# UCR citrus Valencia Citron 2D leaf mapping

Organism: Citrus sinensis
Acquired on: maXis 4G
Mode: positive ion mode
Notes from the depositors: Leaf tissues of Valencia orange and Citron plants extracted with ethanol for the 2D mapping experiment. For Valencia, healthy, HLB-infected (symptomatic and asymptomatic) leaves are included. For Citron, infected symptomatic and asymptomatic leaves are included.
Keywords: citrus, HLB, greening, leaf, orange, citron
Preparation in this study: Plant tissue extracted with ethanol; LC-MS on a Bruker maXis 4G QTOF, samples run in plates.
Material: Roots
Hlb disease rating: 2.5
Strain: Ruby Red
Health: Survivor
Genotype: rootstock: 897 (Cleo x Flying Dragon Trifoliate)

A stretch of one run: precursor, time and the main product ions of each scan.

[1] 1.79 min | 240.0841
peak_mz	intensity
95.0838	12
121.0294	8
126.9990	10
147.0449	8
148.0749	14
154.0888	12
161.0788	10
163.0368	10
163.0715	7
176.0327	9
176.0697	9
177.0719	7
179.0832	10
181.0030	10
184.0266	11
185.0388	12
195.0168	10
196.0953	24
197.0903	4
200.0311	6
201.0007	5
202.0475	8
205.0750	12
209.0398	6
209.0546	10
213.0461	5
219.0137	10
228.0621	11
240.0808	100

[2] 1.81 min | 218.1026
peak_mz	intensity
86.0817	3
86.0973	6
87.0090	2
104.0336	2
105.0266	5
116.0328	6
117.0398	3
121.0668	4
128.1131	4
130.0827	4
131.0482	3
154.0870	9
155.0836	3
158.0772	2
159.0665	3
161.1311	3
170.0595	3
172.0380	3
172.0967	100
173.1027	12
174.0893	4
176.9523	3
177.0688	3
183.0469	4
185.0555	3
186.1379	3
191.1824	3
194.0625	3
200.0954	15
201.1683	6
204.0394	2
205.0608	5
207.0453	4
208.0328	4
216.0410	4
218.1035	57

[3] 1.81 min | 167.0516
peak_mz	intensity
84.9580	100
86.9555	11
106.0727	8
113.9630	11
120.9768	8
124.0084	8
124.0925	9
125.9861	23
143.9943	39
144.9973	12
151.0983	11
159.9901	11
162.0055	48

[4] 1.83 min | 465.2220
peak_mz	intensity
96.0905	7
109.0264	16
121.0629	16
121.1021	7
129.0520	8
135.1146	10
151.0364	24
152.0370	8
152.1042	12
153.0178	36
161.0642	9
161.1303	22
162.1395	7
176.0713	78
177.0744	7
182.0853	8
190.0860	10
192.0631	7
195.0113	7
196.1789	7
213.0292	7
218.0777	11
231.0640	9
238.0903	7
284.0926	7
289.0515	57
295.0703	8
320.1068	7
335.0831	8
358.2066	6
369.0776	6
397.0530	7
449.0655	13
463.1449	7
463.2048	6
465.2242	100

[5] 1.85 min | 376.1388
peak_mz	intensity
75.0149	11
99.0480	8
112.9903	8
122.0646	8
127.0372	13
134.0269	10
151.0384	21
156.9258	8
159.0504	11
172.0854	18
177.0606	9
196.0307	8
199.1505	11
202.0844	13
207.0624	8
213.0586	9
217.8240	8
220.9835	8
229.0856	12
230.1130	15
234.0645	15
243.0909	10
244.1287	20
264.0594	9
269.0891	8
272.1240	10
275.0877	17
295.1193	8
318.1224	10
318.1541	14
330.1448	8
355.1124	11
358.1458	10
374.1001	10
374.1337	8
376.1392	100

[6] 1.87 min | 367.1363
peak_mz	intensity
81.0672	3
105.0538	3
126.9971	10
145.0632	3
163.0325	4
175.0137	3
175.0385	4
177.0425	3
178.0997	3
187.1133	5
191.0561	12
203.0419	3
205.1198	11
206.0816	54
207.0639	19
218.0265	4
235.0966	3
255.0647	3
259.0897	4
261.1282	3
263.1239	30
281.0645	3
281.0963	3
293.0732	3
305.1344	6
314.9538	3
327.0863	5
328.0994	4
330.6553	3
335.9081	3
347.1025	5
347.2599	3
351.0693	3
356.1352	4
365.1265	9
367.1390	100

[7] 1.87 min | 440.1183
peak_mz	intensity
87.0069	2
111.0417	2
113.0013	2
127.0371	6
147.0611	2
177.0422	27
180.0688	2
190.0785	3
192.0648	100
193.0684	11
194.0731	2
203.0550	4
211.0054	3
224.1001	2
233.0271	2
237.0306	2
243.0114	2
264.0649	3
269.0797	5
279.0377	2
279.0834	2
313.0704	3
315.1088	2
316.1288	3
323.1002	3
324.0049	2
336.0854	4
341.0279	2
357.6626	2
359.1075	2
379.9556	4
382.6907	2
395.1029	3
413.0862	2
418.0246	2
438.1475	2

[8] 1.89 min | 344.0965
peak_mz	intensity
105.0313	6
106.0670	14
122.9377	8
127.0319	7
127.1105	7
131.0894	8
133.0526	6
134.0594	100
135.0626	7
147.0421	12
149.0624	10
151.0796	7
158.9942	17
201.0077	6
212.1034	7
219.0511	10
229.0139	6
229.0761	9
252.9630	6
255.0921	7
255.9868	9
257.0493	7
260.0463	10
260.9833	6
268.0389	6
282.1291	7
283.0737	7
293.9251	8
312.0364	7
314.0974	9
315.1023	8
317.1159	8
324.9800	6
325.1162	6
326.0778	12
342.2155	6

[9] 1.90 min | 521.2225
peak_mz	intensity
121.0281	39
136.0771	12
139.1141	7
162.1356	10
163.0338	8
177.0304	9
177.0861	7
191.1127	15
192.0026	6
196.0596	6
202.0853	8
207.0598	7
219.0985	16
223.0967	100
235.1674	9
237.1099	13
240.0991	7
241.1029	12
256.1321	12
285.0739	7
305.0568	8
341.1303	7
367.1458	29
370.0611	8
371.1662	6
384.9450	7
385.1441	23
386.1438	8
423.1657	7
491.2192	7
498.4951	12
507.4945	6
507.9997	13
508.5062	7
518.2448	8
519.1158	13

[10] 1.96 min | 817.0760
peak_mz	intensity
109.0283	21
127.0396	18
163.1481	8
175.0340	10
183.0526	5
191.0330	6
206.1657	5
207.0644	8
217.0111	11
219.0278	13
221.0086	6
221.1141	6
235.0279	29
236.0283	8
245.0088	18
247.0229	13
263.0220	9
273.0017	11
275.0207	7
291.0129	14
292.0139	6
293.0275	6
319.0107	13
337.0179	64
337.9955	7
427.0287	5
445.0425	16
463.0530	31
481.0600	57
482.0587	7
498.1503	9
753.0621	9
799.0532	15
800.0612	6
815.3669	6
817.0735	100

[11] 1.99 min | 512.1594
peak_mz	intensity
85.0279	1
135.1107	1
159.0444	4
165.0660	1
173.0581	2
175.0384	9
176.0455	1
176.0726	1
187.0374	5
187.0746	2
188.1208	1
189.0572	2
201.0534	4
207.0644	3
211.0732	2
229.0863	100
230.0892	16
231.0974	4
261.0686	1
266.0972	2
279.0619	2
292.1267	1
294.0945	1
300.0336	1
358.0550	1
386.1186	1
391.0825	1
391.1412	19
392.1468	4
393.1457	1
428.0179	1
509.1295	3
509.1614	1
509.1987	1
510.1621	2
512.1599	4

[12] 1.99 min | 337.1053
peak_mz	intensity
113.0966	5
115.0535	5
116.9850	5
133.0560	5
162.0590	5
176.0658	5
187.0490	7
196.0632	8
196.0962	5
202.0526	11
208.0562	7
210.0500	8
220.0667	14
224.1286	6
226.0676	5
236.0428	6
241.0776	5
248.0795	5
264.0509	12
265.9672	5
279.0846	8
279.1274	7
295.1085	5
297.9078	5
307.0261	5
312.9048	6
312.9391	5
314.0599	5
315.0760	6
316.9988	5
318.1797	5
320.9980	5
324.0768	6
326.0503	6
332.0179	5
337.1044	100

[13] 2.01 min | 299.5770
peak_mz	intensity
97.0240	6
110.9764	4
125.0607	3
130.9957	3
133.0491	4
136.9883	4
149.0971	3
161.0124	4
174.0923	4
175.0359	11
178.0250	6
184.0184	3
193.0487	100
194.0498	4
201.0017	4
201.0502	3
219.0146	12
225.0116	5
231.0965	4
236.0548	4
237.0281	9
239.0325	3
239.0742	4
241.0150	3
242.0382	4
248.0474	3
277.0056	4
279.0417	6
279.0674	8
280.0774	6
288.0688	30
288.9811	4
289.0711	5
289.1118	4
291.0049	6
297.0708	6

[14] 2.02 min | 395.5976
peak_mz	intensity
120.0809	75
147.0697	22
154.0286	26
160.0801	24
171.1158	21
176.0406	27
187.0844	30
190.0474	22
193.0505	100
194.0642	22
202.0553	31
203.0254	20
203.0479	20
217.0735	26
218.0533	22
220.0608	21
223.0791	21
229.0787	23
238.0682	27
240.0583	39
252.0846	25
256.0877	27
282.0565	20
285.0943	26
300.0838	22
301.0989	24
311.0610	25
321.0319	27
321.0976	21
339.0155	27
341.1179	23
353.1058	24
355.0948	32
374.1043	42
385.0979	27
393.1228	51

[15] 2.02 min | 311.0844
peak_mz	intensity
85.0304	2
112.9899	3
128.9855	2
143.0008	2
149.0090	3
158.9962	2
161.0135	3
170.9959	3
177.0076	3
178.0245	4
193.0489	100
194.0535	9
201.0102	2
203.0243	4
206.0312	3
207.0432	2
215.0383	5
219.0151	9
228.0393	2
237.0300	12
255.0407	2
261.0528	2
270.0642	6
273.0300	7
279.0663	15
280.0619	2
285.0315	3
287.0436	3
288.0678	89
289.0653	5
291.0388	20
300.0806	8
301.0861	2
303.0399	2
305.0539	4
309.0843	2

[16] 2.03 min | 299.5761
peak_mz	intensity
109.0298	5
110.9746	4
128.9899	4
146.9943	9
147.0473	6
149.0097	4
149.0626	7
150.0323	4
152.0135	4
163.0454	4
170.9968	4
172.0108	5
175.0409	11
176.0382	4
178.0195	5
192.0369	4
193.0497	100
194.0485	12
195.1395	5
197.0125	4
201.0068	8
203.0166	10
219.0193	10
227.0395	7
233.0606	4
237.0292	9
259.0725	12
268.1270	4
270.0603	13
273.0246	7
279.0674	10
287.0422	5
288.0368	7
288.0690	47
288.1055	9
289.0690	9

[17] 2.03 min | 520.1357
peak_mz	intensity
85.0277	7
121.0290	3
121.0630	3
151.0739	3
152.1062	2
175.0398	5
178.0298	2
189.1261	3
193.0491	100
194.0547	11
207.0664	5
207.1340	5
215.0321	5
219.0179	4
221.0816	2
225.1518	4
229.0496	2
237.0317	2
239.0413	5
247.0600	2
285.0226	3
291.0294	2
302.0500	3
321.0288	2
331.0981	7
351.1033	3
355.1031	31
356.0928	3
375.0840	10
377.0851	2
424.1161	3
432.6609	2
501.1684	8
502.1655	2
517.1754	2
520.1349	52

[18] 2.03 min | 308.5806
peak_mz	intensity
97.0643	4
101.8676	3
125.0182	3
126.9871	3
131.0571	3
147.0065	4
149.0103	4
150.0295	6
152.0239	8
161.0177	3
172.0687	3
175.0380	3
178.0275	5
185.0232	4
193.0476	100
194.0533	7
194.0790	5
195.0125	3
201.0091	4
203.0233	4
206.0300	3
227.0460	5
234.0705	4
237.0282	16
246.0713	5
273.0307	8
275.0214	4
276.0517	4
279.0545	4
279.2135	3
288.0685	73
289.1146	4
291.0352	16
297.0715	4
299.0331	3
307.0475	3

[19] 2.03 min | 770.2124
peak_mz	intensity
120.0835	14
145.0943	14
152.1028	24
173.0156	16
175.0353	24
193.0482	87
203.0618	15
207.0619	63
209.0646	15
237.0301	13
239.0382	16
272.0718	19
285.0460	19
326.2195	14
337.0843	14
341.0446	18
343.0719	17
368.0909	23
424.1198	19
441.1090	33
448.1140	34
462.9261	16
504.5754	14
517.5479	14
520.1355	100
520.2202	15
520.6323	92
522.1556	75
522.6571	18
523.1431	74
524.1708	17
581.6740	19
652.2274	15
767.2602	14
768.2712	38
770.2072	32

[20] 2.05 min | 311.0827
peak_mz	intensity
119.0784	18
130.0510	14
131.0013	13
158.8217	16
161.0546	13
161.1333	13
174.0209	13
175.0371	49
177.0052	12
179.0490	13
187.0293	14
189.0074	19
189.0536	33
193.0503	100
194.0528	31
201.0312	18
203.0182	28
207.0631	35
208.0685	17
216.0584	13
221.0376	15
230.0881	13
237.0317	23
243.0716	14
262.0659	16
263.1109	15
272.0761	51
275.0522	22
279.0576	28
281.0776	45
288.0703	64
290.0768	16
292.0886	17
293.0957	14
309.0260	19
309.1393	13

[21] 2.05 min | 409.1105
peak_mz	intensity
79.0166	3
86.9972	3
92.9024	3
139.0695	4
150.0082	3
163.1465	7
166.2005	4
169.0759	5
176.0339	5
177.0003	3
177.0551	5
181.0988	3
200.1343	3
204.9979	3
207.0621	3
211.0565	3
216.9800	3
219.0169	3
219.0337	3
233.0777	9
245.1189	3
245.1723	10
246.0421	4
254.9852	3
295.0845	3
298.1146	3
305.1334	3
316.0822	3
345.1088	3
369.1595	4
371.1237	3
375.1424	3
390.0663	3
407.1094	6
407.2650	3
409.1108	100

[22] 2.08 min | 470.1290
peak_mz	intensity
76.0183	2
127.0401	2
129.0545	2
131.0501	5
134.0362	1
149.0926	1
149.8139	2
163.0743	3
164.0648	1
169.0842	1
175.0465	1
176.0440	1
191.0830	2
203.0236	1
205.0838	1
207.0519	27
208.0568	4
214.0943	1
219.0534	2
222.0764	100
222.1913	1
223.0777	16
223.9919	1
224.0779	3
224.9841	1
235.0341	1
247.1285	1
258.0837	1
265.0707	1
293.0210	1
307.1302	2
309.0923	1
324.0607	1
351.0958	1
403.1537	1
470.1340	12

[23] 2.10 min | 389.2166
peak_mz	intensity
86.0968	31
109.0990	12
121.0978	12
137.1020	13
143.0436	12
145.0635	15
170.9980	15
191.1029	11
192.1509	12
195.0705	12
207.0598	33
207.0951	13
209.1505	100
210.1561	21
227.1615	15
231.1008	15
251.0872	12
261.0312	13
273.1181	11
286.0330	21
296.1203	12
300.0358	12
300.8685	15
305.0935	14
318.0994	11
323.1436	13
338.0761	12
340.0884	20
342.1295	12
348.1255	12
349.9444	12
352.2619	13
373.1286	12
378.1099	15
387.1434	15
387.2641	22

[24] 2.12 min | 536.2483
peak_mz	intensity
121.0277	37
121.0637	22
122.0322	4
139.0773	2
149.0709	2
151.1100	2
152.1072	13
153.1113	11
160.0790	2
161.0927	2
173.0083	2
192.0692	2
207.0657	10
208.0629	2
223.0956	67
224.1018	10
225.0984	4
234.1208	2
235.1694	2
274.0922	2
298.7662	2
340.0218	3
355.1021	2
360.1105	3
367.1361	15
368.1400	6
369.1196	4
373.8979	2
385.1157	2
385.1551	5
386.1500	3
400.1256	2
479.4760	2
480.0079	2
533.2224	2
536.2490	100

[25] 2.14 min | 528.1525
peak_mz	intensity
116.0545	3
122.0347	2
124.9079	3
127.0372	6
145.0073	2
147.0449	3
175.0380	15
187.0363	6
203.0704	43
204.0746	5
207.0625	8
216.9837	3
217.0898	5
222.0765	37
227.0687	4
229.0564	2
229.0825	8
243.0517	2
245.0797	100
245.7991	2
246.0823	8
247.0632	2
247.0941	15
248.1032	3
259.0412	4
260.0646	2
263.0848	2
303.0736	2
366.0952	10
405.1904	2
407.1328	8
478.1567	3
485.1098	2
525.1645	2
525.2316	3
528.1549	66

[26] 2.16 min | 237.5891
peak_mz	intensity
100.0207	4
126.0264	4
127.0332	38
128.0603	3
128.9841	3
130.0017	4
131.0465	3
133.0617	5
143.0227	3
147.0809	3
152.0532	3
169.9331	9
171.0398	4
175.0403	11
176.0401	3
185.0983	4
186.1087	20
187.0368	12
187.0968	7
196.0383	3
198.0104	4
201.1586	3
203.0703	100
204.0725	22
205.0684	4
212.9630	4
213.9099	5
216.1557	4
219.1768	4
225.1052	4
226.0954	5
227.0740	4
230.0970	44
231.0934	5
235.9426	4
236.0564	5

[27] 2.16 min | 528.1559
peak_mz	intensity
85.0268	8
121.0654	6
126.0918	5
135.0809	5
145.0528	7
155.0874	7
159.0444	6
162.1090	7
171.0463	6
175.0370	30
185.0444	5
189.0565	7
203.0709	27
207.0556	6
211.0750	6
217.0849	5
222.0787	64
223.0757	10
227.0690	6
229.0860	15
237.9881	5
245.0800	100
246.0809	12
247.0979	9
261.1039	6
289.0546	10
414.1404	5
434.4736	5
435.4740	5
502.0819	5
507.2196	5
525.1867	14
525.2269	40
526.1858	6
526.2432	16
528.1511	50

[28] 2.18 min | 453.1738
peak_mz	intensity
93.0735	16
97.0304	12
131.0233	14
131.0480	20
134.0589	13
159.1201	19
161.0570	13
171.0478	16
189.0535	21
189.1268	65
191.0696	13
201.0942	17
206.0809	23
207.0854	28
207.1389	31
209.0802	13
218.0804	15
227.0129	15
233.0493	14
249.1387	14
287.0453	26
290.0674	13
332.1084	20
361.0734	16
371.1433	14
374.0530	13
394.8433	15
395.1682	13
410.1175	17
420.1046	15
429.0283	13
435.1179	16
443.4656	14
451.1278	33
451.2226	16
453.1778	100

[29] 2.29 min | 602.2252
peak_mz	intensity
81.0304	8
81.0701	6
147.0467	8
153.1058	8
175.0415	13
175.0905	8
176.0389	8
177.0557	8
202.0839	7
206.0770	23
207.0669	56
208.0390	8
213.0938	8
234.1124	50
245.0772	14
256.0548	20
258.0626	7
259.0939	7
280.0385	10
285.1252	9
312.0917	7
331.0895	7
342.7588	7
345.2379	26
349.1454	9
373.0965	7
396.1618	87
397.1682	15
407.1360	9
473.1001	9
580.6026	6
599.1947	9
599.2540	10
600.1739	6
600.2240	12
602.2275	100

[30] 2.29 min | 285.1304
peak_mz	intensity
98.9799	8
121.1025	8
125.0941	8
148.0402	11
156.1476	12
158.0575	8
158.9930	8
160.0401	10
160.0680	8
169.0151	18
189.0490	10
196.0307	8
198.0558	18
206.0784	13
214.9312	8
218.0653	10
220.0533	8
226.0515	9
230.0022	8
239.0355	14
239.0516	15
240.0710	8
241.0732	10
243.0439	19
247.0598	9
251.0073	15
255.7647	10
256.0498	9
258.0773	19
266.9528	9
273.0902	9
276.0617	15
280.0477	18
280.9480	8
283.0366	30
285.1304	100

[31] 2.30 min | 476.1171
peak_mz	intensity
121.0655	4
146.0589	3
152.1083	3
171.0780	4
175.0357	5
181.0127	3
187.0657	4
188.0768	5
206.0797	27
207.0651	13
209.1489	3
218.9344	3
222.0722	6
223.0061	4
226.1016	3
228.0616	43
229.0444	4
229.0698	5
229.0941	4
230.0831	3
235.8742	4
245.0895	4
251.0769	6
285.1311	3
307.0750	3
333.0353	4
376.1134	4
377.9883	3
389.1619	4
390.1139	7
395.0759	3
395.1870	4
425.0691	3
432.1285	9
447.1067	3
476.1160	100

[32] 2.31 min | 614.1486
peak_mz	intensity
130.0492	11
135.9890	11
150.0994	11
169.0630	13
175.0391	20
177.0292	18
177.0586	22
178.0328	21
187.0387	14
205.0230	16
205.0510	84
211.0193	63
229.0858	33
234.1090	12
237.1975	11
238.0889	16
249.0373	15
258.0368	18
263.0504	12
265.0340	29
273.0702	16
299.0472	14
335.0725	14
340.0624	26
341.0643	13
342.0573	13
358.0930	16
410.1076	100
411.1086	15
415.2350	13
487.1529	13
539.1060	13
596.1337	12
611.1793	13
611.2148	17
614.1497	45

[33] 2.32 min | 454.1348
peak_mz	intensity
191.0579	25
192.0591	3
203.0684	1
206.0284	1
206.0809	100
207.0840	14
208.0912	2
229.0587	1
272.1363	1
308.0828	1
390.1431	1
397.1476	1
405.1274	1
451.1205	1
454.1357	2

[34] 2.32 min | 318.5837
peak_mz	intensity
163.0815	6
169.0044	5
185.0413	5
187.0589	5
190.0240	4
191.0682	4
200.0428	6
200.2261	6
202.0414	5
207.0640	7
217.0896	5
219.0215	11
222.0849	5
222.9812	5
229.0915	7
245.0781	5
258.0717	5
260.0501	5
273.0956	5
276.0831	8
285.0304	6
289.0393	6
289.0596	5
293.0240	4
298.0735	7
298.7579	5
299.0726	5
299.1020	5
302.0642	9
306.0954	6
307.0358	8
307.0769	100
307.2521	6
308.0789	10
316.0758	7
317.0773	4

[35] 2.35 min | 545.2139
peak_mz	intensity
146.0649	9
159.0595	8
160.0725	72
161.0770	7
167.0682	11
175.0385	29
177.1017	16
185.0215	7
203.0688	34
204.0749	16
207.0664	100
221.0821	14
222.1272	8
225.0953	7
229.0925	8
263.0951	8
285.1329	10
308.1465	7
351.1027	12
353.0861	7
369.1132	10
383.1275	10
413.0056	8
482.5261	7
498.4942	18
507.4955	14
507.9958	16
509.4981	14
510.5041	11
525.2309	10
528.4877	8
537.0107	9
542.2268	9
543.1941	7
543.2288	9
545.2108	81

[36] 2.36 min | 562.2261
peak_mz	intensity
105.0353	2
131.0858	2
140.8725	2
145.0505	3
148.0770	2
153.0156	3
160.0737	6
163.0962	3
173.1310	2
175.0371	5
191.1160	2
194.1166	100
195.1198	10
196.1271	2
201.9754	2
207.0637	24
209.0754	2
224.1069	7
229.0843	2
242.1130	4
244.1454	2
260.0672	2
285.1460	3
337.1031	6
366.1342	2
408.1277	3
453.9962	2
495.0354	3
500.5599	2
505.0141	2
522.0260	2
532.1454	3
545.1609	2
559.2327	14
560.2410	3
562.2273	72

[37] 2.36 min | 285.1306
peak_mz	intensity
85.0273	11
104.8792	7
122.0648	11
127.0314	9
138.9862	7
149.1010	7
157.1000	10
159.0621	9
162.0546	7
166.0387	10
172.1347	11
185.0608	7
193.0191	8
197.0662	9
198.0489	7
203.0690	8
203.9099	10
204.9878	10
205.0082	7
211.0493	8
219.0623	9
220.0543	34
229.0640	8
230.0296	12
233.0982	8
245.0293	7
254.0551	12
265.0372	11
268.9190	7
271.0533	9
273.0768	9
275.0715	12
280.0665	9
281.0594	7
282.0622	9
285.1275	100

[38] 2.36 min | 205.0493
peak_mz	intensity
120.0787	5
121.0624	11
133.0858	10
134.0376	7
134.9974	11
144.0578	9
147.0437	17
160.0166	8
161.0285	6
162.0236	14
163.0360	5
174.9349	3
175.0419	35
176.0485	7
181.0119	8
190.0288	14
200.0519	7
205.0469	100

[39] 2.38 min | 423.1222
peak_mz	intensity
97.0254	10
118.0450	6
127.0475	7
136.9716	6
146.0522	6
175.0360	7
176.0688	27
177.0058	7
179.0463	6
182.0964	7
189.0163	6
203.0340	7
203.0694	100
204.0411	7
204.0772	15
214.0620	7
229.0893	8
234.9642	7
241.0906	6
244.1784	6
245.0787	22
245.1344	6
259.0576	9
261.0775	19
263.0728	7
265.0872	8
266.1044	7
268.8707	6
315.1220	8
321.2680	6
335.1576	7
369.1626	7
371.3803	7
401.0606	6
410.1726	6
423.1220	51

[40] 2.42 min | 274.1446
peak_mz	intensity
121.0107	10
137.1049	9
144.0786	28
158.9942	8
166.0992	9
169.0323	12
172.0750	22
174.0886	9
176.0708	38
177.0741	13
180.9182	9
189.0558	8
191.0040	9
191.0379	8
196.0699	8
198.9391	9
202.0858	100
203.0951	8
216.9325	9
222.0038	8
224.1048	8
226.0851	11
229.0932	9
234.9528	39
241.0519	16
245.0802	17
246.0754	9
250.0549	8
254.9593	9
256.1353	42
257.9754	13
258.9481	10
259.0799	25
263.0476	10
264.9977	9
274.1436	57
